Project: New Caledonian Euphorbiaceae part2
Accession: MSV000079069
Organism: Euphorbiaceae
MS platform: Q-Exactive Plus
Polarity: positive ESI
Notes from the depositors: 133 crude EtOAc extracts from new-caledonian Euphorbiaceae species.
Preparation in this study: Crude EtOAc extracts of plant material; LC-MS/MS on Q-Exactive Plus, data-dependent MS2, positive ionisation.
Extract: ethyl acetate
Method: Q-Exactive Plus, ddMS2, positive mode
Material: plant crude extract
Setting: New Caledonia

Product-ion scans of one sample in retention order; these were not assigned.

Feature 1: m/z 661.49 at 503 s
661.4852,"100"  95.0860,"1"  81.0706,"1"

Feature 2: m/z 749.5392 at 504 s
749.5347,"100"  81.0704,"1"  101.0711,"1"  57.0707,"1"

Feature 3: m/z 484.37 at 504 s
484.3694,"100"  89.0602,"3"  109.1016,"2"  81.0705,"2"  95.0861,"1"  199.0943,"1"

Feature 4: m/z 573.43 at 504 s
573.4326,"100"  95.0862,"1"  81.0707,"1"  109.1016,"1"  69.0707,"1"  67.0549,"1"  107.0863,"1"  135.1169,"1"

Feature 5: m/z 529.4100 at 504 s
529.4080,"100"  89.0602,"1"  57.0706,"1"

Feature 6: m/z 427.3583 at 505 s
95.0861,"100"  147.1170,"89"  81.0704,"75"  69.0706,"75"  109.1016,"67"  381.3519,"64"  145.1013,"64"  159.1170,"59"  123.1171,"56"  83.0861,"56"

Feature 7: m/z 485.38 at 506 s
485.3820,"100"  89.0604,"2"  81.0707,"1"  95.0861,"1"  69.0707,"1"  57.0708,"1"  109.1015,"1"  133.1013,"1"  135.1177,"1"  71.0863,"1"

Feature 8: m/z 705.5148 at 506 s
705.5131,"100"  81.0708,"1"  95.0865,"1"  89.0605,"1"  57.0708,"1"  105.0707,"1"  645.4767,"1"

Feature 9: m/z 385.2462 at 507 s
273.1205,"100"  160.9952,"77"  102.0125,"39"  385.2450,"30"  118.9735,"6"  274.1230,"5"  71.0862,"4"  57.0706,"4"  231.0985,"2"  77.0175,"2"

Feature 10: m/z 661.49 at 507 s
661.4857,"100"  81.0705,"1"  93.0707,"1"  95.0859,"1"  89.0603,"1"

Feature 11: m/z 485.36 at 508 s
89.0606,"100"  107.0860,"54"  95.0862,"52"  69.0705,"43"  71.0863,"43"  57.0706,"41"  81.0710,"38"  109.1019,"33"  221.0449,"33"

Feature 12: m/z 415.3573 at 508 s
81.0704,"100"  95.0859,"96"  415.3577,"77"  175.1116,"59"  397.3464,"52"  97.1015,"51"  109.1015,"45"  159.1167,"43"  83.0860,"41"  71.0861,"39"

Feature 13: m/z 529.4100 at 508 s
529.4072,"100"  81.0705,"2"  121.1016,"1"  89.0601,"1"  95.0861,"1"  93.0705,"1"  67.0548,"1"  145.1019,"1"

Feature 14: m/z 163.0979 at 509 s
163.0978,"100"  122.0715,"92"  54.0346,"85"  81.0453,"71"  136.0870,"40"  95.0608,"11"  121.0637,"9"  113.9640,"7"  121.0761,"6"  107.0858,"6"

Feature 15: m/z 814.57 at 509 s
535.2699,"100"  536.2735,"46"  534.2627,"23"  461.2337,"9"  507.2772,"9"  462.2371,"6"  447.2173,"6"  537.2778,"5"  508.2807,"4"  448.2206,"3"

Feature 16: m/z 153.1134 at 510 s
153.1133,"100"  112.0873,"67"  136.0869,"33"  111.0919,"30"  110.0716,"24"  95.0608,"19"  85.0765,"18"  70.0658,"18"  111.0800,"16"  109.0764,"8"

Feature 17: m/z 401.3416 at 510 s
135.1169,"100"  137.0597,"68"  81.0704,"54"  275.2732,"39"  95.0859,"38"  71.0861,"37"  57.0706,"31"  121.1013,"31"  163.1481,"31"  85.1017,"27"

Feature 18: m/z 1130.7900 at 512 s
1130.7863,"100"  1129.7842,"84"

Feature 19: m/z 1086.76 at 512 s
1086.7603,"100"  1085.7577,"88"

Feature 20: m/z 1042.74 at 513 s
1042.7330,"100"  1041.7305,"95"

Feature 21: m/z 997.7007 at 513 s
997.7005,"100"

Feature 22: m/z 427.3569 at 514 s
83.0861,"100"  69.0706,"37"  55.0550,"24"  81.0705,"17"  427.3576,"13"  97.1017,"13"  57.0706,"12"  71.0862,"10"  409.3464,"7"  95.0859,"5"

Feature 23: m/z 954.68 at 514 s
954.6791,"100"  953.6760,"98"

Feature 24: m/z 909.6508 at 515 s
909.6511,"100"

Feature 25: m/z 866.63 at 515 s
866.6253,"100"  865.6218,"91"

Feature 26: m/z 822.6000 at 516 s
821.5971,"100"  822.6003,"100"

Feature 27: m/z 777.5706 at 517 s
777.5697,"100"  64.1481,"2"

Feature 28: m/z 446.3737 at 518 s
164.0834,"100"  165.0912,"50"  428.3651,"35"  205.1225,"26"  166.0985,"8"  137.0598,"7"  57.0707,"7"  429.3692,"7"  69.0706,"5"  151.0755,"5"

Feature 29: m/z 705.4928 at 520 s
85.0764,"100"  81.0704,"46"  89.0602,"44"  57.0707,"33"  71.0861,"32"  126.1027,"30"

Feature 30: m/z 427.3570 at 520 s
137.0599,"100"  81.0705,"73"  95.0861,"61"  135.1171,"58"  69.0706,"47"  427.3579,"46"  71.0863,"44"  57.0707,"41"  109.1016,"38"  85.1018,"35"
